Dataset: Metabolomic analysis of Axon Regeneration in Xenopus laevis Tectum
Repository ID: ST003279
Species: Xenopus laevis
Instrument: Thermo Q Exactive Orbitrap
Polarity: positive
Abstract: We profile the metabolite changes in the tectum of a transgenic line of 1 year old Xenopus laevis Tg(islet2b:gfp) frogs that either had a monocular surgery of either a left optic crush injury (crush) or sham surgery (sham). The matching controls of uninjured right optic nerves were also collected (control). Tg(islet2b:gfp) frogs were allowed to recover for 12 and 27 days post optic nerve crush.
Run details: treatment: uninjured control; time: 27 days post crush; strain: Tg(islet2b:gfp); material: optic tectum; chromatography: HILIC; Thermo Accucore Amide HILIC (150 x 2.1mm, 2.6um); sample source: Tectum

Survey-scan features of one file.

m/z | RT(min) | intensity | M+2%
84.064 | 14.28 | 4.7e5 | -
301.075 | 14.28 | 4.6e5 | -
316.321 | 14.28 | 4.6e5 | -
129.139 | 14.28 | 4.5e5 | -
425.287 | 14.28 | 4.4e5 | -
444.331 | 14.28 | 4.3e5 | -
183.149 | 14.28 | 4.3e5 | -
169.133 | 14.28 | 4.3e5 | -
270.315 | 14.28 | 4.3e5 | -
174.149 | 14.28 | 4.2e5 | -
188.164 | 14.28 | 4.2e5 | -
581.365 | 14.28 | 4.2e5 | -
193.181 | 14.28 | 4.1e5 | -
222.170 | 14.28 | 4.0e5 | -
625.391 | 14.28 | 4.0e5 | -
368.424 | 14.28 | 4.0e5 | -
465.260 | 14.28 | 3.9e5 | -
242.925 | 14.28 | 3.9e5 | -
476.306 | 14.28 | 3.9e5 | -
158.964 | 14.28 | 3.8e5 | -
271.151 | 14.28 | 3.8e5 | -
326.378 | 14.28 | 3.8e5 | -
587.274 | 14.28 | 3.8e5 | -
289.141 | 14.28 | 3.7e5 | -
140.068 | 14.28 | 3.7e5 | -
228.195 | 14.28 | 3.6e5 | -
752.514 | 14.28 | 3.6e5 | -
195.122 | 14.28 | 3.5e5 | -
233.201 | 14.28 | 3.5e5 | -
242.211 | 14.28 | 3.5e5 | -
130.123 | 14.28 | 3.4e5 | -
405.260 | 14.28 | 3.4e5 | -
196.144 | 14.28 | 3.4e5 | -
328.232 | 14.28 | 3.4e5 | -
242.284 | 14.28 | 3.4e5 | -
120.081 | 14.28 | 3.3e5 | -
437.235 | 14.28 | 3.3e5 | -
541.261 | 14.28 | 3.3e5 | -
472.362 | 14.28 | 3.2e5 | -
155.154 | 14.28 | 3.2e5 | -
405.053 | 14.28 | 3.2e5 | -
165.138 | 14.28 | 3.2e5 | -
322.135 | 14.28 | 3.2e5 | -
268.263 | 14.28 | 3.1e5 | -
543.248 | 14.28 | 3.1e5 | -
146.154 | 14.28 | 3.1e5 | -
141.102 | 14.28 | 3.0e5 | -
481.261 | 14.28 | 3.0e5 | -
350.166 | 14.28 | 3.0e5 | -
495.090 | 14.28 | 3.0e5 | -
176.143 | 14.28 | 2.9e5 | -
479.095 | 14.28 | 2.9e5 | -
669.417 | 14.28 | 2.9e5 | -
342.101 | 14.28 | 2.9e5 | -
106.065 | 14.28 | 2.9e5 | -
278.067 | 14.28 | 2.8e5 | -
121.016 | 14.28 | 2.8e5 | -
169.160 | 14.28 | 2.8e5 | -
270.242 | 14.28 | 2.8e5 | -
301.284 | 14.28 | 2.7e5 | -
202.180 | 14.28 | 2.7e5 | -
178.122 | 14.28 | 2.7e5 | -
389.250 | 14.28 | 2.6e5 | -
378.197 | 14.28 | 2.6e5 | -
316.263 | 14.28 | 2.6e5 | -
329.172 | 14.28 | 2.5e5 | -
631.300 | 14.28 | 2.5e5 | -
162.127 | 14.28 | 2.5e5 | -
142.159 | 14.28 | 2.5e5 | -
294.939 | 14.28 | 2.5e5 | -
221.186 | 14.28 | 2.5e5 | -
214.180 | 14.28 | 2.4e5 | -
344.294 | 14.28 | 2.4e5 | -
109.076 | 14.28 | 2.4e5 | -
91.055 | 14.28 | 2.4e5 | -
157.170 | 14.28 | 2.3e5 | -
115.123 | 14.28 | 2.3e5 | -
172.133 | 14.28 | 2.3e5 | -
143.118 | 14.28 | 2.3e5 | -
110.055 | 14.28 | 2.3e5 | -
358.346 | 14.28 | 2.3e5 | -
106.087 | 14.28 | 2.3e5 | -
408.244 | 14.28 | 2.3e5 | -
158.117 | 14.28 | 2.2e5 | -
278.232 | 14.28 | 2.2e5 | -
155.118 | 14.28 | 2.2e5 | -
796.541 | 14.28 | 2.2e5 | -
245.135 | 14.28 | 2.2e5 | -
148.133 | 14.28 | 2.2e5 | -
181.133 | 14.28 | 2.2e5 | -
362.925 | 14.28 | 2.2e5 | -
244.227 | 14.28 | 2.1e5 | -
285.328 | 14.28 | 2.1e5 | -
373.219 | 14.28 | 2.1e5 | -
121.974 | 14.28 | 2.0e5 | -
329.193 | 14.28 | 2.0e5 | -
200.164 | 14.28 | 2.0e5 | -
356.315 | 14.28 | 2.0e5 | -
328.284 | 14.28 | 2.0e5 | -
817.469 | 14.28 | 1.9e5 | -
